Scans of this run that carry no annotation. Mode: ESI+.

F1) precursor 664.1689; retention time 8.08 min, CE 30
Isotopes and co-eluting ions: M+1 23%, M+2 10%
[437.1502] 100; [566.1922] 74; [293.0973] 44; [664.1680] 38
[177.0320] 29; [535.1265] 25; [231.0424] 15; [567.1948] 13
[184.0961] 13; [259.1099] 13; [438.1529] 13; [261.1254] 10
[548.1819] 9; [159.0580] 8; [142.0857] 8; [288.0634] 8
[335.0825] 7; [589.1364] 6; [325.0981] 5; [175.0527] 5
[209.0038] 5; [491.1606] 5; [254.0616] 4; [147.0580] 4
[419.1430] 4; [503.1598] 4; [536.1288] 4; [130.0317] 3
[62.9107] 3; [294.1003] 3; [213.1227] 3; [130.0494] 3
[306.0737] 3

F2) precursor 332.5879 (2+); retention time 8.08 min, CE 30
[130.0495] 100; [84.0447] 60; [437.1502] 48; [283.5999] 37
[261.1254] 29; [76.0398] 26; [334.1237] 23; [275.0863] 19
[252.0840] 15; [86.0967] 15; [246.0840] 14; [284.1007] 12
[219.0787] 9; [438.1529] 9; [184.0963] 8; [177.0322] 8
[293.0965] 8; [292.0891] 8; [243.0430] 8; [215.1379] 7
[70.0656] 7; [167.5658] 6; [291.0812] 6; [131.0528] 5
[262.1292] 5; [275.5895] 5; [84.0811] 5; [439.1491] 4
[284.5988] 4; [335.0831] 4; [116.0702] 4; [200.5707] 4
[129.1015] 4; [55.0184] 4; [102.0550] 4; [366.1150] 4

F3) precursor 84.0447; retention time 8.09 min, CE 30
[84.0447] 100; [56.0501] 24; [53.0028] 3; [67.0548] 3
[57.0342] 1

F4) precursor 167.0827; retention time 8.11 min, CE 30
[121.0840] 100; [120.0806] 18; [132.0521] 4

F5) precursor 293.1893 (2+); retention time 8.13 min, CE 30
[193.1377] 100; [202.1065] 68; [293.1894] 60; [143.0935] 47
[123.1165] 38; [243.1453] 32; [102.0913] 23; [193.6393] 21
[145.0490] 14; [85.0651] 11; [345.2366] 10; [245.1482] 10
[81.0702] 10; [130.0495] 10; [57.0705] 10; [160.0422] 10
[302.1951] 10; [84.0446] 9; [445.2539] 8; [243.6474] 7
[203.1098] 6; [324.2151] 6; [143.5953] 6; [162.0755] 6
[84.0810] 6; [67.5429] 5; [62.0606] 5; [325.0989] 5
[165.1067] 5; [227.1384] 4; [206.1456] 4; [265.1583] 4
[147.0582] 4; [67.0547] 3; [227.5732] 3; [223.1294] 3

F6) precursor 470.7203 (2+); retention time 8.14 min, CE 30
[217.0811] 100; [156.0762] 69; [245.0759] 61; [696.3647] 42
[181.0600] 38; [70.0656] 37; [255.1440] 29; [88.0396] 26
[102.0550] 23; [110.0713] 22; [199.0706] 21; [84.0447] 19
[609.3325] 19; [697.3669] 17; [276.6594] 17; [552.3120] 15
[86.0967] 10; [218.0843] 9; [185.0914] 8; [224.1020] 7
[610.3347] 7; [424.2175] 7; [116.0705] 7; [332.1072] 7
[311.1335] 7; [242.1128] 7; [167.0811] 6; [157.0607] 6
[455.2609] 6; [155.0808] 6; [98.0238] 6; [298.1747] 6
[178.0716] 6; [371.1185] 6; [314.0966] 6; [237.1339] 6

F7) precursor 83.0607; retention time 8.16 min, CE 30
[56.0501] 100; [55.0549] 39; [53.0029] 33; [83.0607] 13
[53.9981] 5; [77.0539] 4; [69.9803] 4; [77.0496] 3

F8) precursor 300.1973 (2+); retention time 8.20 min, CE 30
[300.1963] 100; [193.1377] 90; [143.0936] 83; [250.1532] 68
[123.1165] 57; [216.1222] 55; [202.1066] 47; [102.0914] 25
[116.0704] 23; [159.0646] 23; [85.0651] 21; [245.1485] 20
[57.0705] 20; [459.2682] 19; [81.0702] 18; [193.6394] 17
[302.1944] 17; [250.6547] 17; [70.0656] 13; [143.5952] 11
[184.1326] 10; [165.1066] 10; [84.0811] 10; [345.2370] 9
[229.1536] 9; [140.1429] 9; [86.0967] 8; [227.1380] 8
[136.0614] 8; [99.0442] 8; [145.0490] 8; [324.2154] 8
[230.1376] 8; [115.0388] 8; [187.1072] 7; [58.0658] 7

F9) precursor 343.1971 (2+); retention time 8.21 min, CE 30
[243.1455] 100; [202.1065] 97; [143.0936] 62; [123.1165] 47
[70.0656] 45; [343.1971] 41; [243.6471] 26; [145.0490] 24
[116.0704] 24; [81.0702] 14; [86.0967] 14; [402.2104] 11
[213.0859] 10; [143.5953] 10; [201.1225] 9; [203.1099] 9
[445.2521] 8; [84.0811] 8; [185.0912] 7; [162.0755] 7
[245.1483] 6; [156.1014] 6; [155.0810] 6; [72.0812] 6
[173.0914] 6; [184.1323] 6; [324.2160] 5; [102.0915] 4
[58.0657] 4; [124.1199] 4; [190.1240] 4; [129.1019] 4
[228.1226] 4; [256.8255] 4; [229.1532] 4; [256.1531] 4

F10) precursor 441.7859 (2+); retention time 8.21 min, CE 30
[441.7858] 100; [102.0914] 59; [334.7260] 42; [216.1221] 32
[123.1165] 31; [202.1064] 28; [335.2276] 16; [81.0702] 11
[295.0925] 11; [84.0811] 10; [284.1843] 10; [70.0656] 10
[485.2847] 9; [285.1817] 8; [234.1765] 8; [284.6818] 8
[585.3716] 8; [184.1327] 8; [699.4017] 7; [159.0644] 6
[86.0967] 5; [184.1685] 5; [213.1224] 5; [62.0606] 4
[217.1257] 4; [391.7418] 4; [115.0387] 3; [72.0812] 3
[700.4059] 3; [324.2157] 3; [143.0936] 3; [245.1482] 3
[166.1584] 3; [385.2686] 3; [291.1912] 3; [128.1064] 3

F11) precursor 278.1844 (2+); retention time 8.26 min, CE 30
[171.1247] 100; [278.1843] 51; [58.0658] 37; [123.1166] 37
[258.1688] 28; [202.1065] 28; [216.1222] 22; [149.0227] 20
[171.6264] 18; [140.1429] 13; [115.0388] 12; [81.0703] 12
[159.0644] 11; [84.0811] 6; [301.2108] 5; [99.0441] 5
[184.1326] 4; [324.2159] 4; [380.2788] 4; [212.1634] 4
[416.2263] 4; [145.0490] 3; [259.1728] 3; [176.0912] 3
[57.0705] 3

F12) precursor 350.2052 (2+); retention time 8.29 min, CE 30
[143.0936] 100; [202.1065] 81; [243.1456] 73; [250.1533] 61
[123.1166] 51; [350.2054] 41; [216.1223] 32; [243.6471] 22
[250.6549] 18; [145.0490] 18; [81.0703] 15; [143.5952] 15
[159.0647] 12; [84.0810] 8; [156.1013] 8; [245.1483] 7
[184.1325] 7; [115.0389] 7; [70.0656] 6; [416.2245] 6
[402.2093] 6; [324.2156] 6; [203.1104] 6; [99.0441] 5
[102.0914] 5; [445.2534] 5; [114.5652] 5; [162.0755] 5
[459.2697] 4; [228.1218] 4; [58.0657] 4; [140.1431] 4
[124.1199] 4; [256.1537] 4; [227.1385] 4; [217.1253] 3

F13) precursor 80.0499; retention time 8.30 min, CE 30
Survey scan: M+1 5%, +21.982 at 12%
[80.0499] 100; [53.0029] 67; [53.0393] 17; [53.9981] 10
[54.0344] 3; [65.0391] 3

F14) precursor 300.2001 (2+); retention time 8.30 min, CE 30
[193.1378] 100; [89.0600] 99; [283.1738] 96; [133.0855] 59
[300.1975] 53; [102.0914] 47; [123.1166] 41; [202.1066] 35
[177.1113] 23; [193.6393] 19; [70.0656] 18; [216.1224] 16
[284.1781] 13; [143.0936] 13; [81.0702] 12; [302.1949] 11
[86.0968] 9; [62.0606] 9; [145.0491] 7; [345.2388] 7
[58.0658] 6; [169.0745] 6; [159.0645] 6; [84.0811] 6
[324.2158] 5; [416.2273] 5; [116.0704] 5; [206.1459] 5
[124.1197] 4; [74.0603] 4; [134.0889] 4; [239.1482] 4
[115.0388] 4; [90.0631] 4

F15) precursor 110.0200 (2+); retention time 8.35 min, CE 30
[87.0043] 100; [88.0045] 43; [97.0097] 43; [113.9636] 22
[96.0095] 17; [131.9738] 17; [98.5122] 15; [115.9639] 11
[69.0704] 9; [77.9990] 9; [82.0655] 8; [55.0549] 8
[133.9743] 7; [99.5124] 7; [86.5059] 6; [83.0496] 5
[87.5053] 5; [68.0500] 4; [106.0150] 4; [116.9718] 3

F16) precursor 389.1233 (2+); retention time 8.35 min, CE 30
[130.0495] 100; [84.0447] 59; [355.0762] 17; [76.0397] 15
[324.6019] 9; [502.1288] 9; [112.0393] 8; [373.0874] 7
[519.1559] 7; [270.0605] 7; [213.9981] 7; [86.0966] 7
[89.0600] 6; [253.0338] 6; [273.0889] 6; [222.0703] 5
[70.0656] 5; [57.0705] 5; [199.0707] 5; [317.0251] 5
[202.1065] 4; [131.0532] 4; [177.0320] 4; [399.1022] 4
[123.1168] 4; [55.0185] 4; [74.0062] 4; [238.0889] 4
[257.0756] 4; [372.2288] 3; [427.0977] 3; [102.0914] 3
[573.1663] 3; [133.0857] 3; [389.1270] 3

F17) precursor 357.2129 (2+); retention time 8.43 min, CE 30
[250.1532] 100; [216.1222] 76; [143.0936] 56; [123.1166] 45
[357.2129] 38; [202.1065] 35; [250.6549] 27; [159.0646] 25
[416.2259] 15; [81.0702] 12; [184.1325] 12; [115.0388] 11
[99.0441] 9; [143.5953] 9; [217.1259] 8; [84.0811] 8
[459.2680] 8; [156.1012] 6; [176.0911] 6; [102.0914] 6
[324.2153] 6; [263.1608] 5; [145.0490] 5; [140.1429] 4
[114.5649] 4; [58.0657] 4; [245.1481] 4; [124.1197] 4
[341.2415] 3; [203.1098] 3; [251.1567] 3; [228.1216] 3

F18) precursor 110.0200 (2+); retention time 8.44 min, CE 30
[87.0043] 100; [97.0097] 40; [88.0045] 37; [113.9636] 23
[96.0095] 21; [98.5121] 16; [131.9738] 16; [115.9639] 10
[99.5124] 9; [69.0704] 8; [77.9990] 7; [82.0655] 7
[133.9744] 6; [87.5059] 5; [68.0499] 4; [106.0148] 4
[86.5058] 4; [55.0548] 4; [108.5176] 3; [116.9720] 3

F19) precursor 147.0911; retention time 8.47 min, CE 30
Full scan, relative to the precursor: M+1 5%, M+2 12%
[147.0911] 100; [123.9642] 1; [84.0447] 1; [79.0545] 1
[130.0282] 1; [119.0851] 1

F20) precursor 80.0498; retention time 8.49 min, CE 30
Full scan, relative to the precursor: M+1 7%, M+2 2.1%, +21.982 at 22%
[80.0499] 100; [53.0029] 74; [53.0393] 22; [53.9981] 11
[65.0391] 3; [54.0344] 3; [54.0062] 3; [67.9897] 3
[66.0470] 3

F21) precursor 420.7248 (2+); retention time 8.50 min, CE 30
[86.0967] 100; [132.1015] 45; [110.0713] 39; [596.2645] 18
[102.0550] 17; [60.0450] 14; [323.1702] 13; [467.2229] 12
[267.1074] 11; [74.0605] 11; [130.0495] 10; [136.0613] 9
[709.3479] 8; [72.0813] 6; [302.1655] 5; [560.2418] 5
[597.2672] 5; [338.1805] 5; [323.6716] 5; [402.7144] 5
[213.0860] 5; [431.2020] 4; [237.1337] 4; [266.1492] 4
[249.0972] 4; [276.6599] 4; [87.1000] 4; [468.2258] 3
[84.0447] 3; [362.1797] 3; [366.1757] 3

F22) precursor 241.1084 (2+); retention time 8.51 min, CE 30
[160.0421] 100; [84.0811] 78; [130.0859] 36; [114.0371] 22
[147.1123] 20; [91.0545] 17; [141.1017] 15; [217.0635] 11
[161.0455] 6; [204.1334] 6; [70.0656] 5; [220.0421] 5
[85.0844] 4; [162.0374] 3

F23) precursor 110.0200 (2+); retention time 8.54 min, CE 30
[87.0044] 100; [97.0097] 38; [88.0045] 36; [113.9636] 22
[96.0095] 18; [131.9739] 15; [98.5122] 15; [115.9640] 9
[77.9991] 7; [99.5124] 7; [133.9743] 6; [87.5060] 5
[69.0704] 5; [82.0655] 5; [86.5059] 5; [116.9718] 4
[55.0549] 4; [106.0150] 3; [68.0500] 3

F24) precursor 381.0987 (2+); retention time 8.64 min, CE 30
[160.0421] 100; [298.0512] 23; [114.0371] 20; [177.0322] 15
[231.0425] 15; [217.0632] 13; [130.0495] 10; [176.0699] 7
[220.0417] 7; [235.0194] 6; [473.1138] 6; [161.0458] 6
[527.1238] 5; [122.0267] 5; [295.0738] 3; [70.0656] 3
[145.0600] 3

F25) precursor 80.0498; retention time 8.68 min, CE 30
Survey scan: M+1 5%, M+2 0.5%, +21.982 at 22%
[80.0498] 100; [53.0029] 63; [53.0392] 16; [53.9981] 12
[54.0344] 4; [66.0468] 4; [65.0391] 3

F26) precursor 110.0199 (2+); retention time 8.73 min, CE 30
[87.0043] 100; [97.0097] 41; [88.0045] 36; [113.9636] 26
[96.0094] 18; [98.5122] 15; [131.9739] 15; [115.9640] 10
[77.9991] 8; [99.5123] 7; [87.5060] 6; [69.0704] 5
[133.9744] 5; [86.5058] 5; [106.0147] 5; [82.0654] 4
[116.9718] 4; [55.0548] 4; [68.0501] 3

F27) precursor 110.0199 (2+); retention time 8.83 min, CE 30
[87.0044] 100; [97.0097] 42; [88.0045] 39; [113.9636] 23
[96.0095] 18; [131.9739] 15; [98.5122] 15; [77.9991] 8
[69.0704] 8; [115.9640] 8; [99.5124] 7; [86.5059] 6
[133.9745] 6; [87.5058] 6; [55.0549] 5; [82.0655] 4
[106.0148] 4; [116.9722] 3

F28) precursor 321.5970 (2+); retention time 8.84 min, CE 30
[160.0421] 100; [114.0371] 28; [336.1000] 23; [218.0585] 19
[91.0545] 18; [179.0478] 14; [233.0582] 14; [217.0634] 12
[76.0220] 11; [123.1166] 10; [193.1377] 10; [162.0215] 9
[202.1063] 7; [220.0412] 6; [308.0901] 6; [161.0463] 6
[176.0701] 5; [290.0956] 5; [130.0493] 5; [408.1191] 4
[143.0934] 4; [102.0914] 4; [337.1009] 4; [70.0655] 4
[116.0163] 4; [81.0702] 4; [202.0528] 4; [116.0704] 4
[193.6396] 3; [120.0807] 3

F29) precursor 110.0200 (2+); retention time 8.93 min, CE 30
[87.0043] 100; [97.0097] 38; [88.0045] 38; [113.9635] 22
[96.0094] 18; [131.9738] 15; [98.5121] 13; [115.9639] 10
[99.5124] 9; [77.9990] 8; [69.0703] 5; [86.5059] 5
[133.9740] 5; [82.0655] 5; [87.5060] 5; [116.9719] 4
[55.0549] 4; [108.5174] 3; [106.0148] 3

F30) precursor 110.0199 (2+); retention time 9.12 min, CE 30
[87.0043] 100; [88.0045] 42; [97.0097] 40; [113.9635] 22
[96.0095] 20; [131.9738] 15; [98.5122] 12; [115.9640] 10
[77.9991] 8; [133.9741] 6; [99.5124] 6; [86.5057] 6
[87.5057] 5; [69.0704] 5; [82.0656] 4; [106.0148] 4
[116.9718] 4; [55.0549] 4

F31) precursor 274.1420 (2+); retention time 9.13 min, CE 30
[130.0495] 100; [200.6161] 82; [84.0447] 52; [149.1028] 43
[158.1082] 29; [76.0397] 17; [162.0214] 14; [201.1177] 14
[116.0163] 13; [400.2256] 12; [222.1838] 12; [136.5869] 12
[149.5948] 12; [236.6263] 11; [95.0858] 11; [240.1950] 10
[280.1725] 9; [227.1461] 9; [81.0703] 9; [235.1505] 8
[76.0221] 8; [135.5974] 8; [241.1787] 7; [88.0220] 7
[119.5932] 7; [265.6293] 7; [144.0108] 6; [126.1092] 6
[158.6098] 6; [109.1011] 5; [226.1617] 5; [297.1982] 5
[107.0854] 5; [135.1163] 5; [70.0655] 5; [187.1473] 4

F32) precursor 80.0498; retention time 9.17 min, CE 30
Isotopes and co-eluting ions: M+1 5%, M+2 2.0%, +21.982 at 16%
[80.0499] 100; [53.0029] 67; [53.0393] 19; [53.9982] 12
[54.0345] 7; [66.0469] 3

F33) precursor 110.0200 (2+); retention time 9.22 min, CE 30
[87.0043] 100; [97.0097] 36; [88.0045] 35; [113.9636] 21
[96.0095] 18; [131.9738] 15; [98.5121] 12; [77.9991] 9
[99.5123] 9; [115.9639] 8; [133.9741] 6; [86.5058] 5
[69.0704] 4; [87.5059] 3; [82.0655] 3; [116.9714] 3
[55.0549] 3

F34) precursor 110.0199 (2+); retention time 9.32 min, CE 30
[87.0043] 100; [97.0097] 39; [88.0045] 37; [113.9635] 24
[96.0095] 18; [131.9739] 16; [98.5121] 14; [115.9639] 10
[77.9991] 9; [99.5124] 7; [87.5057] 5; [86.5058] 5
[133.9743] 5; [69.0704] 4; [116.9718] 4; [106.0147] 4
[82.0656] 3

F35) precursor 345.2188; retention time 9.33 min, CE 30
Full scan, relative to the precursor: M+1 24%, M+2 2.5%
[345.2189] 100; [210.1843] 86; [56.0501] 42; [328.1917] 16
[282.1872] 16; [300.1975] 12; [211.1876] 9; [265.1608] 8
[90.0374] 6; [327.2084] 5; [310.1819] 5; [265.2260] 5
[248.1997] 4; [136.0422] 4; [100.0395] 4; [113.0417] 3
[95.0856] 3; [329.1959] 3; [228.1949] 3; [81.0702] 3

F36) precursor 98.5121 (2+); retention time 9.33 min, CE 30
[81.0702] 100; [79.0546] 23; [55.0549] 12; [87.0043] 7
[70.0656] 6; [57.0341] 5; [116.9944] 4; [100.0758] 4
[71.0495] 4; [53.0393] 4; [56.9654] 3; [113.9637] 3

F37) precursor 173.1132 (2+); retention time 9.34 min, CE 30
[149.9399] 100; [73.0111] 96; [128.5898] 80; [210.1844] 73
[127.1171] 72; [128.0525] 64; [56.0501] 50; [150.1107] 43
[131.9294] 38; [87.0265] 27; [111.5962] 27; [100.0395] 24
[114.1095] 20; [90.9033] 19; [90.0375] 18; [95.0856] 18
[133.1169] 17; [61.0112] 16; [145.0962] 15; [227.1449] 14
[128.1065] 14; [156.1378] 14; [128.0701] 14; [167.9501] 13
[102.0550] 13; [127.6184] 12; [81.0701] 12; [170.1534] 11
[109.1012] 11; [83.0858] 10; [141.5972] 9; [149.9780] 9
[156.0649] 8; [175.1472] 8; [67.0546] 8; [97.0648] 8

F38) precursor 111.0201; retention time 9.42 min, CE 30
[88.0045] 100; [97.0097] 96; [98.0073] 26; [89.0022] 25
[69.0704] 10; [106.0148] 9; [55.0549] 6; [87.0043] 5
[78.9992] 4; [69.0339] 4; [68.0499] 4

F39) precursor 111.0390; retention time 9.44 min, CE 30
[97.0097] 100; [88.0045] 97; [89.0022] 25; [98.0073] 25
[69.0704] 9; [106.0148] 9; [55.0549] 5; [87.0042] 5
[78.9991] 5; [69.0340] 5; [68.0500] 4

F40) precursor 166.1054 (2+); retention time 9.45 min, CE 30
[120.0806] 100; [114.1094] 51; [142.9664] 16; [210.1843] 14
[86.9902] 12; [58.9956] 12; [84.9600] 10; [143.1029] 9
[104.5884] 8; [105.0005] 8; [114.6112] 6; [121.0839] 6
[134.5897] 5; [95.0857] 5; [81.0703] 4; [131.0487] 3
[107.0855] 3; [83.0859] 3; [121.5820] 3

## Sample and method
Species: Homo sapiens
Strain: RKO
Treatment: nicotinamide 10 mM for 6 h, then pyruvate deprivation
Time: 72 h pyruvate deprivation
Method: positive mode, HSS T3 reversed phase
Material: colorectal cancer cells
Sample: sample source: cell
Title: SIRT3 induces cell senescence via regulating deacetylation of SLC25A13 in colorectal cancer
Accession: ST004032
